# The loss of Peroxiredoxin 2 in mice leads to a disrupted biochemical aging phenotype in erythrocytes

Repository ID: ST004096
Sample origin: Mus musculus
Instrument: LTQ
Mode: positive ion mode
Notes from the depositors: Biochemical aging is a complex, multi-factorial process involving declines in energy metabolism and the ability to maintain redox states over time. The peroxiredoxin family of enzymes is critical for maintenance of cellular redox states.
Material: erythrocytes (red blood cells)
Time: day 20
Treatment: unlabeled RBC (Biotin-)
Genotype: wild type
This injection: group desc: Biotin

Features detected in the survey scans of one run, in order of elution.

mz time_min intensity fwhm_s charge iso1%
412.0 3.79 1.3e4 4 - -
121.2 3.79 1.3e4 36 - -
125.2 3.79 1.1e4 28 - -
163.1 3.80 4.7e4 7 - -
384.3 3.80 9.5e3 9 - -
378.0 3.80 2.4e4 3 1 37
425.3 3.80 1.0e4 3 - -
362.2 3.80 7.0e3 2 - -
382.2 3.80 6.2e3 3 - -
319.0 3.81 2.0e4 3 - -
377.1 3.81 1.5e4 2 - -
376.2 3.81 8.8e3 3 - -
120.1 3.81 7.8e3 5 - -
361.2 3.81 7.5e3 2 - -
375.4 3.82 7.3e3 4 - -
360.2 3.82 7.2e3 9 - -
445.3 3.82 2.6e4 2 - -
412.4 3.82 1.9e4 2 - -
341.1 3.82 9.1e3 3 - -
349.0 3.82 6.6e3 5 - -
428.2 3.82 6.3e3 2 - -
443.8 3.83 1.0e4 3 - -
452.2 3.84 1.5e4 3 - -
343.6 3.84 6.6e3 4 - -
154.2 3.85 9.8e3 16 - -
458.4 3.85 6.2e3 4 - -
407.4 3.85 1.4e4 19 - -
243.1 3.86 1.6e4 6 - -
718.7 3.86 6.3e3 4 - -
588.3 3.87 9.6e3 2 1 35
388.3 3.87 7.9e3 16 - -
467.3 3.87 2.3e4 2 1 38
480.1 3.87 6.5e3 3 - -
474.3 3.88 2.2e4 2 1 22
359.2 3.89 7.8e3 10 - -
410.7 3.89 1.8e4 5 - -
376.1 3.89 1.1e4 3 - -
453.4 3.89 7.7e3 3 - -
371.2 3.90 6.4e3 9 - -
444.4 3.90 6.3e3 3 - -
425.7 3.91 1.0e4 3 - -
426.9 3.91 7.5e3 3 - -
211.1 3.92 4.0e4 3 - -
189.1 3.92 2.6e4 20 - -
242.1 3.92 2.3e4 3 - -
277.1 3.92 9.7e3 5 - -
403.2 3.92 8.8e3 6 - -
345.2 3.92 7.1e3 9 - -
489.3 3.92 1.7e4 2 1 33
264.1 3.92 1.2e4 3 - -
308.1 3.92 1.0e4 5 - -
351.2 3.92 6.4e3 3 - -
164.1 3.93 4.4e4 76 - -
496.4 3.93 2.6e4 2 1 25
810.4 3.93 6.2e3 2 - -
479.2 3.93 6.0e3 2 - -
310.1 3.94 2.1e4 2 - -
312.1 3.94 1.2e4 22 - -
406.2 3.94 7.7e3 5 - -
320.9 3.94 2.0e4 2 - -
326.3 3.94 1.6e4 2 - -
303.1 3.94 1.4e4 8 - -
398.2 3.94 6.2e3 6 - -
301.1 3.95 2.0e4 7 - -
302.1 3.95 2.0e4 2 - -
320.0 3.95 1.8e4 2 - -
810.9 3.95 1.1e4 2 - -
365.2 3.95 7.0e3 3 - -
116.2 3.96 1.5e4 125 - -
519.0 3.96 6.4e3 3 - -
394.4 3.96 5.0e4 7 - -
190.1 3.96 4.2e4 4 - -
511.4 3.96 2.4e4 2 1 18
434.2 3.96 7.6e3 8 - -
334.1 3.96 6.2e3 9 - -
172.3 3.97 4.4e4 17 - -
153.1 3.97 3.5e4 10 - -
227.1 3.97 3.4e4 3 - -
329.9 3.97 3.1e4 17 - -
222.0 3.97 3.0e4 4 - -
518.4 3.97 2.3e4 3 1 33
375.3 3.97 6.8e3 7 - -
186.1 3.98 5.3e4 38 - -
471.0 3.98 4.5e4 2 1 24
329.3 3.98 2.3e4 5 - -
377.2 3.98 8.6e3 3 - -
333.1 4.00 9.7e3 6 - -
348.1 4.00 7.2e3 4 - -
533.5 4.01 2.1e4 3 1 15
294.0 4.01 9.5e3 9 - -
320.3 4.01 6.4e3 3 - -
423.1 4.01 6.2e3 3 - -
540.3 4.01 2.0e4 2 - -
454.0 4.01 1.3e4 17 - -
332.2 4.01 9.4e3 4 - -
427.1 4.02 8.3e3 8 - -
342.2 4.02 6.2e3 10 - -
475.8 4.03 7.1e3 8 - -
191.1 4.04 2.5e4 22 - -
144.2 4.04 1.2e4 38 - -
495.8 4.04 7.3e3 3 - -
555.5 4.04 2.1e4 2 1 36
359.2 4.05 1.7e4 2 - -
562.2 4.05 1.3e4 4 - -
321.2 4.05 1.2e4 17 - -
398.1 4.05 6.0e3 10 - -
563.0 4.06 1.1e4 3 - -
382.4 4.06 7.3e3 3 - -
390.4 4.06 9.1e3 3 - -
474.6 4.06 8.3e3 2 - -
269.1 4.07 1.5e4 10 - -
478.3 4.08 2.7e4 3 1 49
410.5 4.08 1.7e4 2 - -
577.3 4.09 1.8e4 2 - -
312.3 4.09 8.7e3 7 - -
425.4 4.09 6.9e3 3 - -
584.5 4.09 1.3e4 3 1 31
338.1 4.09 7.4e3 8 - -
356.1 4.10 3.9e4 2 1 25
332.1 4.10 1.5e4 7 - -
155.1 4.11 2.9e4 83 - -
276.0 4.11 1.1e4 5 - -
620.2 4.11 6.3e3 2 - -
599.3 4.12 1.8e4 1 - -
349.2 4.12 1.0e4 3 - -
416.2 4.12 9.5e3 3 - -
606.4 4.12 9.4e3 1 1 59
414.2 4.12 8.9e3 4 - -
340.3 4.12 6.8e3 9 - -
328.1 4.13 1.4e4 2 - -
294.1 4.13 9.5e3 3 - -
339.1 4.13 6.7e3 2 - -
270.1 4.14 3.2e4 2 - -
286.1 4.14 1.5e4 14 - -
409.1 4.14 1.4e4 5 - -
292.2 4.14 1.1e4 3 - -
360.2 4.14 6.3e3 8 - -
139.1 4.14 1.8e4 39 - -
358.0 4.14 9.5e3 3 - -
367.2 4.14 9.2e3 8 - -
810.2 4.14 7.0e3 10 - -
621.5 4.15 1.1e4 3 1 41
811.2 4.15 8.7e3 5 1 80
368.2 4.16 1.2e4 6 - -
628.4 4.16 8.9e3 2 - -
362.2 4.16 9.7e3 4 - -
360.2 4.16 7.0e3 3 - -
361.3 4.16 6.9e3 6 - -
304.0 4.17 1.5e4 8 - -
363.3 4.17 8.1e3 10 - -
832.3 4.17 6.1e3 6 - -
255.0 4.18 3.2e4 2 - -
253.2 4.18 2.2e4 3 - -
404.4 4.18 9.8e3 5 - -
387.4 4.18 7.4e3 8 - -
415.4 4.18 7.0e3 2 - -
611.0 4.18 6.7e3 2 - -
194.3 4.19 6.2e4 3 - -
133.1 4.19 2.3e4 74 - -
643.3 4.19 9.1e3 2 1 35
405.4 4.19 8.9e3 3 - -
434.1 4.19 8.3e3 3 - -
650.4 4.19 7.6e3 2 - -
437.2 4.19 6.3e3 3 - -
442.3 4.19 5.9e3 4 - -
390.1 4.19 5.0e4 2 - -
326.2 4.19 1.6e4 5 - -
332.4 4.19 1.5e4 4 - -
259.1 4.19 1.1e4 20 - -
483.8 4.19 6.1e3 3 - -
389.2 4.20 1.7e4 3 - -
372.3 4.20 1.0e4 5 - -
502.1 4.20 7.9e3 2 - -
342.1 4.20 7.6e3 2 - -
403.3 4.20 7.6e3 13 - -
320.5 4.20 7.4e3 7 - -
592.9 4.21 3.0e4 3 1 47
450.1 4.21 8.3e3 6 - -
671.7 4.21 2.4e4 3 1 60
670.9 4.21 2.2e4 3 - -
665.4 4.21 1.2e4 2 - -
343.1 4.21 1.0e4 8 - -
318.1 4.21 9.8e3 14 - -
546.8 4.21 6.6e3 4 - -
517.8 4.21 6.1e3 2 - -
361.2 4.21 6.0e3 4 - -
373.1 4.22 2.2e4 2 1 30
392.1 4.22 1.7e4 5 - -
670.5 4.22 1.6e4 2 - -
650.3 4.22 9.1e3 2 - -
464.5 4.22 6.7e3 4 - -
411.9 4.23 2.3e4 15 - -
413.2 4.23 1.1e4 8 - -
946.0 4.23 9.2e3 5 - -
468.7 4.23 7.1e3 2 - -
449.5 4.23 6.1e3 6 - -
394.4 4.24 5.6e4 14 - -
388.2 4.25 1.2e4 6 - -
461.6 4.25 6.7e3 2 - -
342.5 4.25 6.5e3 4 - -
174.2 4.26 3.9e4 74 - -
250.2 4.26 1.1e4 7 - -
175.0 4.27 5.0e4 87 - -
688.3 4.27 1.6e4 3 1 40
521.1 4.28 1.2e4 3 - -
398.2 4.28 6.3e3 6 - -
390.1 4.28 3.9e4 2 - -
157.2 4.28 3.9e4 53 - -
389.3 4.28 1.5e4 4 - -
393.1 4.28 7.5e3 5 - -
459.2 4.28 5.9e3 3 - -
372.2 4.29 2.1e4 2 - -
355.1 4.29 1.8e4 3 - -
294.1 4.29 1.6e4 3 - -
425.4 4.29 6.9e3 3 - -
302.2 4.30 5.5e4 2 - -
328.4 4.30 9.6e3 6 - -
356.2 4.30 8.8e3 5 - -
357.2 4.30 7.9e3 4 - -
144.2 4.30 1.0e4 35 - -
375.1 4.31 1.3e4 2 - -
410.5 4.32 2.1e4 7 - -
337.0 4.32 1.1e4 4 - -
513.0 4.32 9.0e3 3 - -
422.1 4.33 8.5e3 3 - -
523.2 4.33 1.2e4 3 - -
525.2 4.33 7.9e3 3 - -
340.4 4.33 6.3e3 4 - -
314.2 4.34 3.3e4 2 - -
117.2 4.34 1.4e4 9 - -
347.2 4.34 7.0e3 8 - -
441.4 4.34 6.3e3 10 - -
261.1 4.35 1.3e4 3 - -
537.6 4.35 7.8e3 3 - -
542.3 4.35 5.9e3 3 - -
362.3 4.36 1.3e4 4 - -
364.2 4.36 6.6e3 1 - -
177.0 4.37 4.2e4 89 - -
540.0 4.37 7.2e3 3 - -
857.2 4.37 6.3e3 7 - -
411.8 4.38 2.7e4 15 - -
448.2 4.38 1.8e4 6 1 37
552.3 4.38 1.1e4 2 1 36
320.1 4.38 9.5e3 12 - -
530.2 4.38 7.0e3 3 - -
811.2 4.38 8.6e3 4 - -
435.2 4.38 6.0e3 4 - -
567.2 4.39 1.3e4 2 - -
664.2 4.39 8.2e3 2 1 40
425.2 4.39 6.9e3 10 - -
415.5 4.39 6.9e3 5 - -
618.2 4.40 1.1e4 3 1 54
573.5 4.40 9.3e3 2 - -
400.4 4.40 8.5e3 5 - -
571.6 4.40 7.6e3 3 1 38
416.2 4.41 7.6e3 8 - -
382.1 4.42 4.7e4 3 - -
581.9 4.42 1.9e4 2 - -
424.1 4.42 6.0e3 4 - -
281.1 4.43 2.6e4 3 - -
338.0 4.43 2.5e4 4 - -
343.2 4.43 1.6e4 3 - -
348.1 4.43 1.0e4 3 - -
347.1 4.43 8.0e3 6 - -
576.2 4.43 6.2e3 2 - -
596.5 4.43 1.7e4 2 - -
408.5 4.43 1.1e4 14 - -
591.7 4.43 8.7e3 2 - -
483.1 4.43 5.9e3 2 - -
231.1 4.44 4.7e4 2 - -
148.3 4.44 3.1e4 17 - -
484.2 4.44 7.3e3 3 - -
482.2 4.44 6.5e3 2 - -
465.2 4.45 9.8e3 2 - -
466.3 4.45 9.6e3 3 - -
611.0 4.45 9.6e3 2 - -
612.0 4.45 7.4e3 5 - -
464.2 4.45 7.0e3 3 - -
526.2 4.45 6.9e3 2 - -
408.8 4.45 2.0e4 6 - -
599.8 4.45 7.7e3 4 - -
426.1 4.46 5.1e4 3 1 43
431.3 4.46 2.2e4 3 1 43
456.2 4.46 1.9e4 5 - -
381.4 4.46 7.1e3 4 - -
504.0 4.47 1.8e4 2 - -
358.3 4.47 1.0e4 3 - -
445.2 4.47 6.0e3 5 - -
534.2 4.48 9.7e3 3 1 36
630.5 4.48 8.9e3 3 - -
411.2 4.48 3.0e4 45 - -
225.1 4.48 1.8e4 14 - -
346.2 4.48 1.2e4 7 - -
386.3 4.48 1.1e4 8 - -
428.1 4.48 8.3e3 6 - -
457.2 4.48 7.6e3 4 - -
634.6 4.48 7.5e3 2 - -
220.1 4.49 3.4e4 3 - -
470.2 4.49 3.2e4 3 1 21
192.1 4.49 1.9e4 71 - -
365.2 4.49 6.9e3 3 - -
475.3 4.50 1.3e4 3 - -
453.0 4.50 1.1e4 4 - -
476.2 4.50 7.7e3 3 1 49
522.4 4.50 6.2e3 2 - -
404.1 4.51 1.6e4 2 - -
405.2 4.51 1.0e4 3 - -
403.3 4.51 1.0e4 5 - -
654.9 4.51 7.0e3 3 - -
433.3 4.51 7.2e3 8 - -
504.0 4.52 1.8e4 3 1 33
377.1 4.53 1.1e4 3 - -
366.1 4.53 7.9e3 10 - -
352.1 4.53 7.7e3 3 - -
485.0 4.53 6.8e3 3 - -
517.9 4.53 6.3e3 3 - -
399.2 4.53 4.2e4 2 1 29
293.2 4.53 1.3e4 16 - -
483.9 4.53 7.1e3 6 - -
214.2 4.54 3.1e4 4 - -
236.1 4.54 2.8e4 3 - -
115.2 4.54 1.7e4 33 - -
384.3 4.54 1.6e4 7 - -
699.3 4.54 1.1e4 2 - -
250.2 4.54 1.1e4 12 - -
529.2 4.54 7.6e3 3 - -
390.4 4.55 1.3e4 2 - -
341.3 4.55 1.0e4 4 - -
453.3 4.55 8.6e3 3 - -
812.2 4.55 8.3e3 4 - -
528.3 4.55 7.0e3 2 - -
540.1 4.56 9.9e3 3 - -
856.1 4.56 7.3e3 9 - -
476.5 4.56 6.8e3 3 - -
541.2 4.56 6.1e3 2 - -
527.2 4.56 6.0e3 3 - -
408.6 4.56 1.6e4 16 - -
319.3 4.56 8.3e3 6 - -
232.1 4.57 4.2e4 3 - -
410.2 4.57 1.8e4 9 - -
433.6 4.57 1.3e4 2 1 41
306.1 4.57 8.7e3 6 - -
551.3 4.57 6.6e3 4 - -
546.8 4.57 6.5e3 3 - -
442.4 4.57 6.2e3 4 - -
208.2 4.58 5.4e4 2 - -
267.2 4.58 2.3e4 3 - -
563.4 4.58 1.6e4 2 - -
407.4 4.58 1.6e4 21 - -
562.0 4.58 9.0e3 2 - -
550.7 4.58 8.9e3 2 - -
535.7 4.58 6.3e3 3 - -
106.2 4.58 5.9e3 5 - -
233.1 4.59 4.1e4 3 - -
373.2 4.59 3.4e4 2 - -
411.0 4.59 2.6e4 13 - -
329.2 4.59 2.2e4 15 - -
374.2 4.59 1.8e4 3 - -
573.0 4.59 1.6e4 2 - -
456.0 4.59 1.3e4 4 - -
463.6 4.59 9.0e3 3 - -
743.2 4.59 6.5e3 3 - -
372.2 4.60 3.9e4 2 - -
465.3 4.60 2.5e4 2 1 44
371.1 4.60 1.9e4 3 - -
327.2 4.60 1.8e4 4 - -
569.9 4.60 1.6e4 2 - -
572.1 4.60 1.5e4 2 - -
466.2 4.60 1.4e4 2 - -
578.1 4.60 1.3e4 2 1 26
457.1 4.60 1.3e4 3 - -
467.1 4.60 1.2e4 3 - -
375.1 4.60 1.1e4 4 - -
580.2 4.60 9.1e3 3 - -
458.1 4.60 8.9e3 3 - -
760.9 4.60 8.8e3 3 - -
568.9 4.60 7.6e3 5 - -
471.1 4.60 6.5e3 2 - -
753.1 4.60 6.0e3 2 - -
536.2 4.60 5.3e4 2 1 37
387.3 4.60 2.8e4 2 - -
584.1 4.60 2.0e4 2 - -
312.2 4.60 1.7e4 5 - -
326.3 4.60 1.4e4 3 - -
576.2 4.60 1.4e4 2 1 51
574.1 4.60 1.1e4 3 - -
558.1 4.60 9.3e3 6 - -
566.9 4.60 8.5e3 3 1 45
569.2 4.60 8.0e3 4 - -
772.7 4.60 6.9e3 3 - -
595.1 4.61 3.2e4 1 1 35
366.7 4.61 7.9e3 2 - -
584.6 4.61 7.8e3 4 - -
444.9 4.61 6.4e3 3 - -
270.2 4.62 3.3e4 3 - -
338.2 4.62 2.6e4 3 - -
261.1 4.62 2.2e4 7 - -
598.1 4.62 7.1e3 3 - -
269.2 4.63 5.3e4 3 - -
337.2 4.63 5.1e4 2 - -
